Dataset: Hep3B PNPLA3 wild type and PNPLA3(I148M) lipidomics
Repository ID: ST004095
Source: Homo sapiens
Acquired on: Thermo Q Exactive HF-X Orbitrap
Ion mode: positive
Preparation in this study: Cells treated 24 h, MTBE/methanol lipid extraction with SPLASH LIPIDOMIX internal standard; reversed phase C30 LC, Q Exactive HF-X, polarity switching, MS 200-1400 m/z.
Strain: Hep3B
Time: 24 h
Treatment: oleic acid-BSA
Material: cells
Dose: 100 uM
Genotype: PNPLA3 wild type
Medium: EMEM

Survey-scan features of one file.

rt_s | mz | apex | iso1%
1069 | 1030.805 | 1.2e6 | 64
1070 | 1056.820 | 4.6e6 | 69
1070 | 339.289 | 6.4e5 | -
1070 | 648.666 | 6.0e5 | -
1070 | 1061.774 | 5.4e5 | 79
1071 | 603.534 | 1.7e6 | 42
1072 | 838.746 | 1.2e6 | 38
1072 | 696.593 | 5.2e5 | -
1072 | 917.721 | 5.0e5 | 40
1073 | 862.749 | 3.8e6 | 63
1073 | 656.630 | 2.5e6 | 40
1073 | 678.687 | 2.3e6 | 44
1073 | 856.678 | 2.2e6 | 47
1073 | 867.704 | 2.0e6 | 49
1073 | 383.331 | 1.2e6 | -
1073 | 1202.334 | 9.8e5 | 111
1073 | 912.765 | 8.6e5 | -
1073 | 932.864 | 6.3e5 | 58
1074 | 694.682 | 6.0e6 | 49
1074 | 688.601 | 2.4e6 | 51
1074 | 836.733 | 2.1e6 | 62
1074 | 1322.264 | 1.7e6 | 99
1074 | 614.623 | 1.7e6 | 45
1074 | 1300.282 | 8.7e5 | 108
1074 | 841.685 | 7.9e5 | 69
1074 | 264.268 | 7.0e5 | -
1074 | 1306.270 | 6.6e5 | -
1075 | 829.717 | 3.8e6 | 49
1076 | 886.750 | 1.1e6 | -
1076 | 861.735 | 5.0e5 | -
1077 | 834.718 | 1.1e6 | 57
1077 | 762.660 | 5.6e5 | 62
1078 | 735.569 | 1.2e6 | 55
1078 | 808.702 | 6.3e5 | 61
1080 | 721.580 | 5.6e5 | 51
1081 | 855.744 | 8.3e5 | -
1082 | 869.720 | 1.8e6 | 45
1082 | 804.647 | 1.4e6 | 47
1082 | 648.666 | 5.9e5 | -
1083 | 838.691 | 1.4e6 | 59
1084 | 852.645 | 9.8e5 | 52
1084 | 689.643 | 5.2e5 | 45
1087 | 938.780 | 1.5e6 | 85
1087 | 995.911 | 1.2e6 | 87
1087 | 664.663 | 6.3e5 | -
1087 | 646.650 | 5.3e5 | 62
1087 | 943.737 | 8.6e5 | 83
1087 | 894.726 | 5.1e5 | -
1088 | 888.765 | 2.3e6 | 84
1089 | 914.723 | 9.3e5 | 55
1089 | 1362.944 | 7.3e5 | 86
1090 | 795.628 | 7.2e6 | 61
1090 | 817.610 | 4.1e6 | 64
1090 | 622.649 | 3.4e6 | 49
1090 | 652.660 | 1.3e6 | 48
1090 | 921.751 | 1.2e6 | -
1090 | 881.759 | 8.0e5 | 63
1090 | 854.698 | 6.4e5 | 61
1091 | 839.664 | 4.6e6 | 59
1091 | 833.584 | 1.2e6 | 65
1091 | 711.569 | 1.1e6 | 51
1091 | 868.676 | 9.0e5 | -
1091 | 796.697 | 5.8e5 | -
1092 | 895.736 | 7.6e6 | 51
1092 | 917.793 | 4.3e6 | 54
1092 | 855.743 | 2.5e6 | 66
1092 | 1389.963 | 1.9e6 | 50
1092 | 911.709 | 1.8e6 | 60
1092 | 573.487 | 1.6e6 | 45
1092 | 828.682 | 5.5e5 | -
1093 | 869.720 | 4.0e6 | 62
1093 | 940.738 | 2.1e6 | 74
1093 | 885.694 | 1.1e6 | 53
1093 | 1438.974 | 8.4e5 | 85
1093 | 945.694 | 5.8e5 | 80
1094 | 864.708 | 1.9e6 | 64
1094 | 838.748 | 1.6e6 | 51
1094 | 843.700 | 1.0e6 | -
1094 | 1276.353 | 7.3e5 | 115
1096 | 1388.959 | 2.4e6 | -
1096 | 788.676 | 2.3e6 | 46
1096 | 762.660 | 6.9e5 | 53
1096 | 793.632 | 6.3e5 | 69
1096 | 878.779 | 5.9e5 | 62
1098 | 964.796 | 2.8e6 | 81
1098 | 940.796 | 2.5e6 | -
1098 | 938.780 | 1.9e6 | 74
1098 | 969.752 | 1.5e6 | 60
1098 | 945.751 | 1.1e6 | 67
1098 | 943.738 | 8.7e5 | 78
1098 | 991.808 | 6.3e5 | 73
1099 | 1414.974 | 6.4e6 | 87
1099 | 748.682 | 5.8e5 | -
1099 | 888.764 | 2.2e6 | -
1099 | 664.662 | 2.0e6 | -
1099 | 1464.990 | 2.0e6 | 95
1099 | 646.650 | 1.8e6 | 46
1099 | 1397.948 | 9.1e5 | 101
1099 | 1419.928 | 7.1e5 | 98
1099 | 648.665 | 6.3e5 | -
1100 | 696.650 | 1.5e6 | 68
1101 | 722.665 | 6.6e6 | 54
1101 | 727.621 | 3.0e6 | 44
1101 | 712.645 | 1.9e6 | 64
1101 | 423.383 | 1.5e6 | 32
1102 | 738.660 | 7.5e6 | 49
1102 | 743.617 | 1.7e6 | 60
1102 | 339.289 | 1.2e6 | -
1102 | 652.660 | 1.1e6 | 43
1102 | 759.591 | 6.7e5 | -
1102 | 688.632 | 6.2e5 | -
1103 | 575.503 | 3.0e6 | 40
1103 | 876.763 | 6.2e5 | 59
1103 | 850.750 | 5.7e5 | -
1103 | 899.764 | 5.5e5 | -
1104 | 871.735 | 3.8e6 | 38
1104 | 867.783 | 3.6e6 | 33
1104 | 890.723 | 2.8e6 | 67
1104 | 549.487 | 1.7e6 | 36
1104 | 887.709 | 8.1e5 | 54
1104 | 895.803 | 7.2e5 | -
1104 | 493.425 | 6.3e5 | -
1104 | 895.679 | 6.1e5 | 54
1105 | 940.740 | 3.1e6 | 68
1105 | 883.774 | 2.3e6 | -
1105 | 934.804 | 1.3e6 | 65
1105 | 687.571 | 1.0e6 | 50
1105 | 1423.962 | 1.0e6 | 88
1105 | 662.681 | 9.6e5 | 57
1105 | 1445.942 | 8.5e5 | 98
1106 | 369.351 | 2.8e6 | 34
1106 | 1491.005 | 1.8e6 | 88
1106 | 1084.851 | 9.6e5 | 54
1106 | 864.707 | 9.3e5 | -
1106 | 908.787 | 8.0e5 | 51
1106 | 947.828 | 6.7e5 | -
1106 | 840.762 | 5.3e5 | -
1107 | 769.631 | 2.5e6 | 56
1107 | 820.703 | 5.3e5 | 65
1108 | 971.710 | 1.4e6 | 60
1108 | 785.606 | 8.3e5 | -
1108 | 987.683 | 6.3e5 | 67
1108 | 994.772 | 6.3e5 | 44
1109 | 966.754 | 7.1e6 | 72
1109 | 1058.835 | 2.2e6 | 74
1109 | 898.722 | 1.8e6 | 56
1109 | 845.661 | 1.5e6 | 46
1109 | 964.795 | 1.4e6 | 82
1109 | 1402.975 | 1.1e6 | 97
1109 | 844.678 | 9.5e5 | -
1109 | 605.549 | 8.8e5 | 35
1109 | 861.636 | 5.6e5 | -
1110 | 814.691 | 4.9e6 | -
1110 | 776.748 | 1.4e6 | 50
1110 | 887.687 | 1.1e6 | 72
1110 | 696.650 | 9.1e5 | -
1110 | 819.646 | 8.2e5 | 69
1110 | 878.723 | 5.8e5 | -
1110 | 835.620 | 5.0e5 | -
1111 | 840.707 | 7.8e6 | 70
1111 | 940.796 | 7.1e6 | 73
1111 | 1467.005 | 6.5e6 | 83
1111 | 872.710 | 2.8e6 | -
1111 | 830.698 | 1.4e6 | 57
1111 | 903.662 | 1.4e6 | 57
1111 | 865.709 | 9.1e5 | -
1111 | 905.757 | 8.7e5 | 73
1111 | 909.743 | 8.0e5 | 63
1111 | 234.097 | 7.7e5 | -
1111 | 1450.982 | 6.9e5 | -
1111 | 874.715 | 6.4e5 | -
1111 | 961.725 | 5.5e5 | 66
1112 | 914.780 | 3.5e6 | 61
1112 | 945.752 | 2.2e6 | 58
1112 | 804.682 | 2.0e6 | 60
1112 | 383.330 | 1.7e6 | -
1112 | 992.769 | 9.0e5 | 100
1113 | 1350.371 | 6.3e5 | 116
1113 | 1471.958 | 5.2e5 | 96
1114 | 603.534 | 3.4e6 | 34
1114 | 367.336 | 1.5e6 | 33
1114 | 802.764 | 7.0e5 | 65
1115 | 866.779 | 6.2e6 | -
1115 | 897.751 | 6.1e6 | 53
1115 | 923.766 | 5.5e6 | 67
1115 | 945.823 | 3.2e6 | 59
1115 | 883.775 | 2.4e6 | 56
1115 | 577.519 | 2.2e6 | 41
1115 | 601.519 | 1.9e6 | 51
1115 | 658.646 | 1.4e6 | 54
1115 | 913.723 | 1.3e6 | 60
1115 | 939.740 | 1.2e6 | -
1115 | 868.786 | 1.2e6 | -
1115 | 948.823 | 5.4e5 | -
1116 | 857.759 | 1.6e6 | 52
1116 | 1428.989 | 1.3e6 | 92
1116 | 680.702 | 1.2e6 | 33
1116 | 1364.959 | 1.1e6 | 80
1117 | 862.749 | 4.1e6 | 60
1117 | 836.733 | 2.8e6 | 55
1117 | 889.764 | 7.5e5 | -
1118 | 1373.949 | 8.9e5 | -
1118 | 802.694 | 8.1e5 | 52
1119 | 1390.975 | 5.6e6 | 84
1119 | 921.694 | 1.7e6 | 65
1119 | 873.714 | 1.6e6 | -
1119 | 1455.005 | 1.1e6 | -
1119 | 847.698 | 8.5e5 | -
1119 | 937.668 | 6.1e5 | -
1120 | 1517.020 | 8.2e5 | -
1120 | 1374.952 | 6.5e5 | 50
1121 | 864.764 | 6.8e6 | 62
1121 | 947.710 | 2.4e6 | 69
1121 | 896.738 | 1.7e6 | -
1121 | 963.683 | 8.0e5 | 76
1121 | 911.709 | 7.1e5 | 70
1122 | 1456.009 | 8.8e5 | 56
1123 | 916.795 | 5.3e6 | 85
1123 | 369.351 | 3.6e6 | 29
1123 | 678.675 | 1.1e6 | 50
1123 | 828.709 | 9.4e5 | -
1123 | 1518.025 | 8.7e5 | -
1123 | 811.622 | 7.9e5 | 53
1123 | 757.631 | 7.1e5 | -
1123 | 685.555 | 6.8e5 | 59
1124 | 967.817 | 3.3e6 | -
1124 | 752.676 | 3.2e6 | 49
1124 | 1399.964 | 3.1e6 | 74
1124 | 966.811 | 2.6e6 | -
1124 | 795.647 | 2.4e6 | 56
1124 | 1421.941 | 1.7e6 | 78
1124 | 663.571 | 1.6e6 | 42
1124 | 660.665 | 9.6e5 | 55
1124 | 295.227 | 9.2e5 | -
1124 | 726.660 | 8.7e5 | 60
1125 | 969.772 | 4.9e6 | 44
1125 | 845.662 | 2.6e6 | 35
1125 | 922.752 | 1.4e6 | -
1125 | 973.725 | 1.2e6 | -
1125 | 861.636 | 9.7e5 | 55
1125 | 783.645 | 8.1e5 | 61
1126 | 778.691 | 5.4e6 | 54
1126 | 871.678 | 5.1e6 | 43
1126 | 277.216 | 8.3e5 | -
1126 | 887.652 | 1.9e6 | 67
1126 | 521.456 | 6.6e5 | -
1127 | 942.810 | 3.6e6 | 71
1127 | 846.696 | 1.4e6 | -
1127 | 948.766 | 1.1e6 | -
1127 | 947.767 | 1.0e6 | -
1128 | 1493.021 | 4.9e6 | 93
1128 | 1425.978 | 4.3e6 | 93
1128 | 1447.955 | 2.1e6 | 85
1128 | 802.764 | 9.0e5 | 77
1128 | 904.797 | 7.6e5 | 61
1128 | 970.835 | 5.9e5 | -
1129 | 954.788 | 3.5e6 | 82
1129 | 790.761 | 2.1e6 | 54
1129 | 909.748 | 1.3e6 | 77
1129 | 959.742 | 1.1e6 | 74
1129 | 878.779 | 6.2e5 | 61
1129 | 904.739 | 5.1e5 | -
1130 | 1425.392 | 6.4e5 | 116
1131 | 897.694 | 6.5e6 | 55
1131 | 913.668 | 2.4e6 | 56
1131 | 893.795 | 2.1e6 | -
1131 | 928.771 | 1.7e6 | 76
1131 | 866.778 | 1.6e6 | 71
1131 | 858.692 | 8.0e5 | 46
1131 | 794.722 | 6.7e5 | 45
1132 | 854.724 | 2.0e6 | 70
1132 | 883.732 | 9.9e5 | 66
1132 | 1475.988 | 8.7e5 | -
1132 | 948.844 | 8.0e5 | -
1132 | 599.503 | 6.8e5 | -
1132 | 840.763 | 5.8e5 | 67
1132 | 211.133 | 5.0e5 | -
1133 | 973.726 | 2.9e6 | 74
1133 | 682.614 | 1.6e6 | -
1133 | 1404.990 | 1.5e6 | 86
1133 | 989.699 | 1.1e6 | 69
1133 | 995.785 | 3.1e6 | 63
1133 | 947.711 | 1.2e6 | 88
1133 | 963.684 | 6.7e5 | -
1134 | 804.711 | 3.6e6 | 63
1134 | 994.785 | 2.6e6 | -
1134 | 1451.994 | 2.5e6 | 92
1134 | 964.796 | 1.8e6 | 80
1134 | 880.735 | 1.7e6 | -
1134 | 488.482 | 1.6e6 | -
1134 | 938.781 | 8.1e5 | 55
1134 | 809.662 | 7.6e5 | 55
1134 | 975.787 | 5.5e5 | -
1135 | 923.710 | 3.1e6 | 67
1135 | 994.842 | 1.8e6 | 88
1135 | 1473.971 | 1.3e6 | 106
1135 | 939.684 | 1.2e6 | 69
1135 | 999.797 | 6.1e5 | 69
1137 | 968.825 | 2.4e6 | 66
1137 | 925.780 | 2.1e6 | 55
1137 | 943.813 | 1.3e6 | -
1137 | 941.755 | 5.5e5 | -
1137 | 650.680 | 5.2e5 | -
1138 | 920.825 | 5.0e6 | 68
1138 | 1431.005 | 3.1e6 | 92
1138 | 974.783 | 7.4e5 | -
1139 | 821.663 | 5.3e6 | 60
1139 | 894.810 | 3.2e6 | 53
1139 | 837.636 | 1.6e6 | 73
1139 | 947.840 | 1.5e6 | -
1140 | 863.652 | 2.9e6 | 57
1140 | 899.760 | 1.6e6 | 45
1140 | 956.769 | 9.5e5 | -
1140 | 896.710 | 8.9e5 | -
1140 | 872.745 | 6.3e5 | -
1140 | 986.883 | 6.2e5 | -
1140 | 884.770 | 5.5e5 | -
1141 | 687.569 | 6.5e5 | -
1142 | 1457.021 | 3.1e6 | 81
1142 | 367.336 | 2.0e6 | 41
1142 | 992.827 | 1.5e6 | 61
1142 | 1000.901 | 7.8e5 | -
1143 | 787.623 | 3.9e6 | 56
1143 | 822.716 | 3.8e6 | 48
1143 | 522.460 | 3.4e6 | -
1143 | 467.409 | 3.4e6 | 30
1143 | 881.729 | 2.2e6 | 42
1143 | 682.614 | 1.6e6 | -
1143 | 808.738 | 1.4e6 | 59
1143 | 709.623 | 9.7e5 | 58
1143 | 279.232 | 8.3e5 | -
1143 | 1519.037 | 8.1e5 | 104
1143 | 760.674 | 6.1e5 | -
1143 | 1439.997 | 6.1e5 | -
1143 | 760.525 | 5.5e5 | -
1144 | 495.441 | 4.3e6 | 35
1144 | 1392.990 | 3.9e6 | 78
1144 | 369.351 | 3.7e6 | 31
1144 | 1515.352 | 1.3e6 | 99
1144 | 297.242 | 1.1e6 | -
1144 | 1521.308 | 7.3e5 | 67
1144 | 786.225 | 6.7e5 | -
1144 | 799.271 | 6.7e5 | -
1145 | 880.734 | 4.4e6 | 52
1145 | 949.725 | 1.9e6 | 60
1145 | 854.723 | 1.9e6 | 64
1145 | 1546.320 | 1.3e6 | 129
1145 | 419.315 | 1.2e6 | 36
1145 | 1572.336 | 1.1e6 | 110
1145 | 965.699 | 1.1e6 | 49
1145 | 339.289 | 1.0e6 | -
1145 | 1366.975 | 8.2e5 | 62
1145 | 1000.798 | 6.1e5 | -
1145 | 904.833 | 5.9e5 | -
1146 | 493.425 | 5.4e6 | 32
1146 | 813.637 | 5.3e6 | 59
1146 | 848.733 | 4.4e6 | 58
1146 | 750.696 | 2.4e6 | 57
1146 | 999.742 | 2.2e6 | 75
1146 | 1541.366 | 1.9e6 | 125
1146 | 1021.798 | 1.8e6 | 71
1146 | 520.508 | 1.5e6 | -
1146 | 1015.715 | 1.5e6 | 59
1146 | 982.786 | 8.4e5 | 86
1147 | 892.795 | 5.7e6 | 47
1147 | 1401.979 | 2.8e6 | 75
1147 | 1567.382 | 1.6e6 | 131
1147 | 973.728 | 1.2e6 | 65
1147 | 778.764 | 1.1e6 | 57
1147 | 523.471 | 1.1e6 | 35
1147 | 1375.964 | 9.6e5 | 60
1147 | 800.684 | 6.3e5 | -
1147 | 1423.019 | 5.7e5 | -
1148 | 944.823 | 1.8e6 | -
1148 | 1599.355 | 1.0e6 | -
1148 | 1593.397 | 1.0e6 | -
1148 | 1423.961 | 9.6e5 | 109
1148 | 911.709 | 8.3e5 | -
1148 | 1595.404 | 8.0e5 | -
1149 | 547.472 | 6.0e6 | 40
1149 | 986.884 | 8.3e5 | -
1149 | 512.300 | 7.1e5 | -
1149 | 313.143 | 6.1e5 | -
1149 | 629.502 | 5.2e5 | -
1149 | 830.724 | 4.9e6 | 61
1149 | 839.652 | 3.9e6 | -
1149 | 1450.979 | 1.9e6 | -
1149 | 938.779 | 7.9e5 | -
1149 | 1483.037 | 7.4e5 | -
1149 | 1046.816 | 6.6e5 | -
1149 | 424.363 | 6.1e5 | -
1150 | 1427.994 | 4.8e6 | -
1150 | 1495.036 | 4.3e6 | 84
1150 | 892.739 | 3.2e6 | 71
1150 | 1429.999 | 2.2e6 | -
1150 | 1522.058 | 5.5e5 | -
1151 | 873.693 | 6.9e6 | 67
1151 | 946.838 | 2.5e6 | -
1151 | 889.667 | 2.5e6 | 65
1151 | 623.503 | 6.2e5 | -
